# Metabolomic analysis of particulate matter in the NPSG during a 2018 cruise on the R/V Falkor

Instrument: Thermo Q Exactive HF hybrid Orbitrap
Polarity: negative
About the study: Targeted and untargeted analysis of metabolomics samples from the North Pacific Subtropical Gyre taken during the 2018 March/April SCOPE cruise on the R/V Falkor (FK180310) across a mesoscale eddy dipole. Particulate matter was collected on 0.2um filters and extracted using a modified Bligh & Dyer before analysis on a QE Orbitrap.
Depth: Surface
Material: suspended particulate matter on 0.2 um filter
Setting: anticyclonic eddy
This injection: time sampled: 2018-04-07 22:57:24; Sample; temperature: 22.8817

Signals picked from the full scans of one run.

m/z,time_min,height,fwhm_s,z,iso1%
130.040,7.14,4.5e5,10,-,-
118.040,7.14,4.1e5,5,-,-
157.051,7.14,4.1e5,11,-,-
107.043,7.14,3.9e5,8,-,-
60.947,7.14,3.3e5,55,-,-
107.024,7.14,2.9e5,12,-,-
199.134,7.14,1.2e5,35,-,-
72.008,7.14,9.6e4,6,-,-
120.056,7.15,4.2e5,8,-,-
134.960,7.15,2.5e5,96,-,-
190.974,7.15,1.8e5,45,-,-
111.019,7.15,1.5e5,11,-,-
117.055,7.15,1.2e5,11,-,-
206.075,7.15,1.0e5,9,-,-
65.013,7.17,4.2e5,13,-,-
133.984,7.17,2.6e5,28,-,-
95.024,7.17,2.4e5,9,-,-
99.019,7.17,1.8e5,9,-,-
149.046,7.17,1.4e5,7,-,-
287.114,7.17,1.2e5,7,-,-
92.024,7.18,5.0e5,8,-,-
68.013,7.18,4.8e5,9,-,-
82.040,7.18,4.6e5,7,-,-
65.997,7.18,3.5e5,24,-,-
150.066,7.18,3.3e5,12,-,-
86.024,7.18,3.1e5,24,-,-
66.009,7.18,2.7e5,7,-,-
110.035,7.18,2.5e5,9,-,-
307.678,7.18,2.4e5,42,-,-
138.066,7.18,2.3e5,22,-,-
125.035,7.18,1.3e5,22,-,-
61.027,7.20,3.1e5,36,-,-
61.006,7.20,1.7e5,19,-,-
191.056,7.20,1.1e5,8,-,-
302.682,7.21,4.1e5,45,-,-
90.008,7.21,1.9e5,5,-,-
162.066,7.21,1.7e5,17,-,-
71.013,7.21,1.3e5,23,-,-
119.034,7.21,1.1e5,6,-,-
60.869,7.23,5.1e5,10,-,-
60.974,7.24,2.0e5,17,-,-
191.092,7.24,1.0e5,13,-,-
304.680,7.26,5.4e5,45,-,-
169.849,7.26,5.2e5,38,-,-
60.016,7.26,1.4e5,12,-,-
60.957,7.27,2.6e5,61,-,-
61.017,7.29,2.8e5,10,-,-
61.009,7.29,1.9e5,29,-,-
80.011,7.29,1.6e5,15,-,-
60.967,7.30,7.0e5,12,-,-
61.017,7.30,6.8e5,11,-,-
229.108,7.30,1.3e5,15,-,-
243.087,7.30,9.8e4,6,-,-
108.019,7.32,1.7e5,5,-,-
375.203,7.32,1.1e5,11,-,-
60.869,7.33,5.5e5,5,-,-
390.822,7.33,5.3e5,32,-,-
61.036,7.33,2.6e5,62,-,-
92.024,7.35,3.3e5,8,-,-
136.051,7.35,2.7e5,12,-,-
107.043,7.35,2.6e5,11,-,-
74.024,7.35,1.8e5,10,-,-
111.019,7.35,1.1e5,5,-,-
158.007,7.35,9.0e4,5,-,-
199.097,7.36,1.6e5,14,-,-
167.851,7.38,4.3e5,35,-,-
80.902,7.38,1.5e5,35,-,-
78.905,7.38,1.5e5,27,-,-
133.051,7.39,3.1e5,6,-,-
227.329,7.39,2.4e5,38,-,-
110.035,7.39,1.7e5,9,-,-
155.070,7.39,1.6e5,28,-,-
252.884,7.41,5.6e5,35,-,-
299.685,7.41,4.4e5,39,-,-
60.974,7.41,1.4e5,5,-,-
332.860,7.42,2.1e5,35,-,-
287.070,7.42,2.0e5,11,-,-
113.060,7.42,1.5e5,15,-,-
60.869,7.44,6.4e5,13,-,-
263.739,7.44,6.1e5,24,-,-
268.732,7.44,2.3e5,26,-,-
306.678,7.46,4.6e5,42,-,-
178.843,7.46,2.7e5,29,-,-
100.039,7.47,1.7e5,10,-,-
227.129,7.47,1.3e5,12,-,-
320.729,7.47,1.1e5,7,-,-
254.882,7.49,5.6e5,39,-,-
180.841,7.49,3.9e5,28,-,-
171.847,7.49,2.0e5,37,-,-
200.822,7.49,1.7e5,29,-,-
165.018,7.49,1.6e5,6,-,-
143.920,7.49,1.2e5,16,-,-
117.055,7.50,1.3e5,7,-,-
322.727,7.50,1.3e5,5,-,-
227.328,7.52,2.3e5,22,-,-
80.929,7.52,1.6e5,26,-,-
78.931,7.52,1.5e5,16,-,-
60.016,7.53,2.1e5,35,-,-
301.889,7.53,1.8e5,22,-,-
221.895,7.53,1.2e5,5,-,-
303.887,7.55,2.9e5,8,-,-
394.817,7.55,1.9e5,36,-,-
141.922,7.56,1.7e5,14,-,-
199.097,7.56,1.5e5,17,-,-
273.098,7.56,1.4e5,36,-,-
258.814,7.58,1.5e5,24,-,-
300.684,7.59,2.3e5,16,-,-
60.980,7.61,1.8e5,9,-,-
119.034,7.62,1.8e5,35,-,-
75.993,7.64,6.7e5,105,-,-
158.844,7.64,2.6e5,54,-,-
138.906,7.64,1.3e5,32,-,-
96.008,7.65,1.8e5,13,-,-
155.999,7.65,1.5e5,42,-,-
308.676,7.67,2.8e5,14,-,-
267.736,7.67,2.4e5,26,-,-
117.054,7.67,1.2e5,11,-,-
191.056,7.67,1.0e5,5,-,-
217.072,7.67,9.4e4,7,-,-
134.981,7.68,2.6e5,60,-,-
148.961,7.70,3.8e5,28,-,-
335.172,7.70,1.2e5,22,-,-
206.075,7.70,9.9e4,9,-,-
131.035,7.71,6.9e5,4,-,-
148.051,7.71,6.3e5,4,-,-
92.024,7.71,6.3e5,4,-,-
94.913,7.71,6.1e5,4,-,-
82.029,7.71,5.9e5,5,-,-
118.040,7.71,5.7e5,4,-,-
82.040,7.71,5.7e5,4,-,-
157.051,7.71,5.6e5,5,-,-
96.911,7.71,5.6e5,5,-,-
136.051,7.71,5.5e5,5,-,-
65.013,7.71,5.3e5,5,-,-
121.051,7.71,5.3e5,5,-,-
68.013,7.71,5.1e5,5,-,-
134.035,7.71,5.0e5,4,-,-
120.056,7.71,4.8e5,5,-,-
105.045,7.71,4.7e5,5,-,-
171.066,7.71,4.6e5,5,-,-
133.051,7.71,4.5e5,6,-,-
130.040,7.71,4.2e5,4,-,-
65.997,7.71,4.2e5,10,-,-
150.066,7.71,4.2e5,4,-,-
81.045,7.71,3.5e5,5,-,-
186.078,7.71,3.1e5,5,-,-
107.024,7.71,2.9e5,10,-,-
122.035,7.71,2.9e5,5,-,-
111.055,7.71,2.9e5,7,-,-
110.035,7.71,2.8e5,5,-,-
95.024,7.71,2.8e5,5,-,-
138.066,7.71,2.4e5,13,-,-
227.325,7.71,2.2e5,13,-,-
111.019,7.71,1.9e5,9,-,-
235.119,7.71,1.2e5,9,-,-
111.044,7.73,1.6e5,8,-,-
229.108,7.73,1.4e5,5,-,-
275.150,7.73,1.2e5,9,-,-
257.103,7.73,1.1e5,8,-,-
61.003,7.76,3.2e5,17,-,-
136.076,7.76,9.8e4,14,-,-
123.901,7.77,2.5e5,27,-,-
226.761,7.77,2.0e5,17,-,-
201.113,7.79,2.8e5,57,-,-
61.027,7.79,2.8e5,35,-,-
275.114,7.79,1.5e5,37,-,-
263.114,7.79,1.3e5,15,-,-
125.899,7.79,1.0e5,23,-,-
95.979,7.80,3.3e5,16,-,-
134.035,7.80,3.1e5,5,-,-
74.024,7.80,1.7e5,8,-,-
220.766,7.82,4.1e5,38,-,-
259.732,7.82,4.0e5,13,-,-
255.736,7.82,1.8e5,14,-,-
61.010,7.82,1.5e5,21,-,-
137.940,7.82,1.4e5,33,-,-
224.762,7.83,5.9e5,42,-,-
346.872,7.83,2.4e5,8,-,-
261.730,7.83,1.7e5,11,-,-
113.060,7.83,1.3e5,27,-,-
241.108,7.83,1.3e5,12,-,-
257.734,7.85,3.9e5,13,-,-
227.329,7.85,1.8e5,16,-,-
268.732,7.85,1.5e5,15,-,-
60.974,7.85,1.5e5,14,-,-
141.922,7.85,1.3e5,11,-,-
152.970,7.85,8.8e4,6,-,-
221.895,7.86,1.5e5,25,-,-
217.072,7.86,1.5e5,10,-,-
271.119,7.86,1.4e5,24,-,-
289.070,7.86,1.3e5,16,-,-
165.018,7.86,9.6e4,5,-,-
134.894,7.88,2.4e5,29,-,-
61.017,7.90,6.3e5,6,-,-
180.812,7.90,3.1e5,20,-,-
253.093,7.90,2.8e5,17,-,-
258.733,7.90,1.3e5,12,-,-
176.817,7.91,5.0e5,18,-,-
296.689,7.91,4.7e5,4,-,-
298.686,7.91,3.6e5,5,-,-
348.870,7.91,1.8e5,11,-,-
117.018,7.91,1.0e5,8,-,-
120.056,7.93,3.5e5,4,-,-
133.051,7.93,2.1e5,9,-,-
150.066,7.93,1.7e5,13,-,-
60.974,7.93,1.5e5,12,-,-
218.896,7.93,9.6e4,5,-,-
130.040,7.94,3.4e5,6,-,-
118.040,7.94,3.1e5,5,-,-
213.784,7.94,2.5e5,15,-,-
144.056,7.94,2.3e5,6,-,-
186.078,7.94,2.0e5,9,-,-
147.066,7.94,2.0e5,9,-,-
60.957,7.94,1.9e5,25,-,-
335.171,7.94,9.1e4,7,-,-
261.742,7.96,1.1e5,14,-,-
227.325,7.97,1.7e5,9,-,-
215.781,7.97,1.7e5,20,-,-
114.019,7.99,1.7e5,19,-,-
211.786,7.99,1.4e5,15,-,-
128.034,7.99,1.2e5,24,-,-
166.927,7.99,1.2e5,35,-,-
214.783,7.99,1.1e5,11,-,-
374.869,8.00,1.4e5,26,-,-
60.869,8.02,5.1e5,6,-,-
221.787,8.02,2.6e5,18,-,-
167.836,8.02,2.1e5,32,-,-
376.866,8.02,1.4e5,25,-,-
177.869,8.02,1.1e5,15,-,-
61.027,8.03,2.0e5,31,-,-
150.950,8.05,2.4e5,22,-,-
303.887,8.06,9.2e4,8,-,-
201.858,8.06,9.0e4,5,-,-
222.784,8.08,5.0e5,19,-,-
92.024,8.08,4.8e5,4,-,-
131.035,8.08,4.4e5,5,-,-
157.051,8.08,4.3e5,4,-,-
122.035,8.08,3.3e5,5,-,-
163.062,8.08,2.6e5,4,-,-
110.035,8.08,2.3e5,5,-,-
156.872,8.08,2.3e5,27,-,-
90.009,8.08,2.0e5,13,-,-
124.051,8.08,2.0e5,15,-,-
95.024,8.08,1.9e5,11,-,-
111.055,8.08,1.8e5,5,-,-
93.008,8.08,1.7e5,25,-,-
146.071,8.08,1.5e5,5,-,-
184.062,8.08,1.5e5,5,-,-
137.035,8.08,1.1e5,16,-,-
74.024,8.08,9.1e4,18,-,-
169.833,8.11,3.3e5,28,-,-
356.858,8.11,1.1e5,25,-,-
136.076,8.12,9.3e4,13,-,-
60.967,8.14,3.7e5,5,-,-
74.961,8.14,1.5e5,21,-,-
99.019,8.14,1.3e5,11,-,-
154.875,8.15,2.2e5,20,-,-
171.831,8.15,1.5e5,22,-,-
61.009,8.15,1.1e5,5,-,-
160.051,8.15,1.0e5,8,-,-
195.810,8.17,6.0e5,4,-,-
60.869,8.17,4.0e5,5,-,-
162.839,8.17,3.7e5,5,-,-
135.970,8.17,1.6e5,34,-,-
286.912,8.18,1.1e5,47,-,-
178.833,8.20,5.0e5,24,-,-
110.933,8.20,1.4e5,27,-,-
170.833,8.20,1.2e5,22,-,-
171.067,8.21,3.4e5,10,-,-
136.862,8.21,3.3e5,48,-,-
136.876,8.21,1.7e5,51,-,-
358.659,8.21,1.2e5,9,-,-
198.078,8.21,1.2e5,18,-,-
61.009,8.21,1.1e5,17,-,-
95.957,8.21,1.1e5,19,-,-
316.707,8.21,1.0e5,18,-,-
346.872,8.21,8.7e4,16,-,-
116.024,8.21,8.5e4,11,-,-
134.864,8.23,6.8e5,55,-,-
108.936,8.23,3.1e5,56,-,-
60.869,8.23,2.9e5,4,-,-
314.709,8.23,1.9e5,18,-,-
312.712,8.23,1.6e5,15,-,-
60.947,8.24,1.6e5,11,-,-
210.931,8.24,1.4e5,34,-,-
257.939,8.26,1.2e5,12,-,-
250.796,8.26,8.8e4,16,-,-
270.759,8.27,2.2e5,20,-,-
189.880,8.27,1.1e5,29,-,-
266.765,8.27,1.0e5,15,-,-
150.950,8.29,2.0e5,23,-,-
272.757,8.29,1.5e5,23,-,-
61.036,8.30,1.3e5,13,-,-
268.762,8.32,2.2e5,21,-,-
152.947,8.32,1.8e5,30,-,-
155.001,8.32,1.2e5,26,-,-
97.972,8.32,9.5e4,12,-,-
312.909,8.33,4.2e5,34,-,-
224.812,8.33,3.6e5,24,1,25
258.921,8.33,2.1e5,36,-,-
208.843,8.33,1.9e5,52,-,-
314.906,8.33,1.9e5,24,-,-
204.848,8.33,1.6e5,55,-,-
311.912,8.33,1.2e5,24,-,-
232.925,8.33,1.1e5,36,-,-
216.856,8.33,9.7e4,36,-,-
208.934,8.35,3.2e5,46,-,-
206.846,8.35,2.2e5,53,-,-
61.001,8.36,4.5e5,22,-,-
171.914,8.36,8.5e4,30,-,-
186.882,8.38,2.7e5,45,-,-
222.815,8.38,2.2e5,22,-,-
228.806,8.38,1.5e5,13,-,-
227.324,8.38,1.1e5,25,-,-
126.903,8.39,5.4e5,19,-,-
188.879,8.39,2.8e5,47,-,-
257.925,8.39,9.8e4,5,-,-
336.899,8.39,9.2e4,22,-,-
313.909,8.41,1.2e5,28,-,-
190.816,8.41,1.1e5,34,-,-
60.983,8.42,4.2e5,17,-,-
332.916,8.42,1.3e5,33,-,-
212.862,8.42,1.3e5,43,-,-
329.923,8.42,1.2e5,9,-,-
169.917,8.42,8.7e4,36,-,-
138.874,8.44,1.6e5,48,-,-
96.953,8.44,9.9e4,40,-,-
61.027,8.46,9.1e4,16,-,-
330.919,8.47,3.2e5,29,-,-
170.913,8.49,2.6e5,54,-,-
186.891,8.49,1.2e5,10,-,-
254.939,8.49,9.4e4,16,-,-
307.140,8.49,9.2e4,46,-,-
90.009,8.50,1.9e5,5,-,-
172.062,8.50,1.5e5,6,-,-
66.009,8.50,1.3e5,24,-,-
119.024,8.50,1.3e5,5,-,-
125.035,8.50,1.2e5,23,-,-
199.804,8.50,1.2e5,15,-,-
184.062,8.50,1.1e5,5,-,-
116.024,8.50,1.1e5,11,-,-
149.046,8.50,1.0e5,9,-,-
95.024,8.50,9.8e4,20,-,-
162.066,8.50,8.9e4,26,-,-
160.051,8.50,8.6e4,5,-,-
87.971,8.52,2.1e5,7,-,-
276.932,8.52,9.7e4,32,-,-
214.859,8.53,1.6e5,42,-,-
89.013,8.53,9.5e4,11,-,-
172.910,8.53,9.2e4,47,-,-
146.071,8.53,9.0e4,6,-,-
168.916,8.55,2.8e5,46,-,-
61.001,8.56,2.9e5,5,-,-
187.097,8.56,2.4e5,36,-,-
162.838,8.56,2.1e5,9,-,-
184.893,8.56,1.1e5,47,-,-
198.954,8.58,3.8e5,47,-,-
127.039,8.58,1.8e5,38,-,-
60.967,8.59,1.6e5,10,-,-
197.957,8.59,1.1e5,42,-,-
111.926,8.65,5.5e5,23,-,-
128.899,8.65,5.0e5,47,-,-
190.876,8.65,1.5e5,44,-,-
194.803,8.67,2.9e5,43,-,-
130.040,8.67,2.8e5,5,-,-
118.040,8.67,2.6e5,7,-,-
133.051,8.67,2.5e5,5,-,-
134.035,8.67,2.5e5,11,-,-
107.043,8.67,2.3e5,6,-,-
136.051,8.67,2.0e5,8,-,-
122.035,8.67,1.9e5,8,-,-
192.806,8.67,1.6e5,27,-,-
93.008,8.67,1.4e5,5,-,-
95.024,8.67,9.7e4,6,-,-
146.071,8.67,9.5e4,16,-,-
213.089,8.67,9.2e4,7,-,-
144.056,8.67,9.1e4,18,-,-
197.807,8.70,6.2e5,4,-,-
160.841,8.70,5.7e5,5,-,-
162.838,8.70,5.0e5,4,-,-
195.810,8.70,4.7e5,4,-,-
244.083,8.70,1.4e5,20,-,-
252.942,8.71,1.4e5,38,-,-
108.919,8.74,1.0e5,9,-,-
113.923,8.76,4.1e5,53,-,-
217.048,8.78,1.4e5,23,-,-
246.057,8.81,1.6e5,58,-,-
196.801,8.82,1.7e5,39,-,-
91.029,8.82,1.4e5,8,-,-
90.009,8.82,1.3e5,5,-,-
198.078,8.84,9.3e4,5,-,-
60.983,8.85,1.8e5,5,-,-
112.998,8.87,1.7e5,70,-,-
194.988,8.87,9.5e4,37,-,-
60.983,8.90,1.3e5,17,-,-
94.994,8.90,1.1e5,27,-,-
122.035,8.94,1.4e5,9,-,-
66.009,8.94,1.3e5,6,-,-
93.008,8.94,1.0e5,9,-,-
74.939,8.97,5.4e5,17,-,-
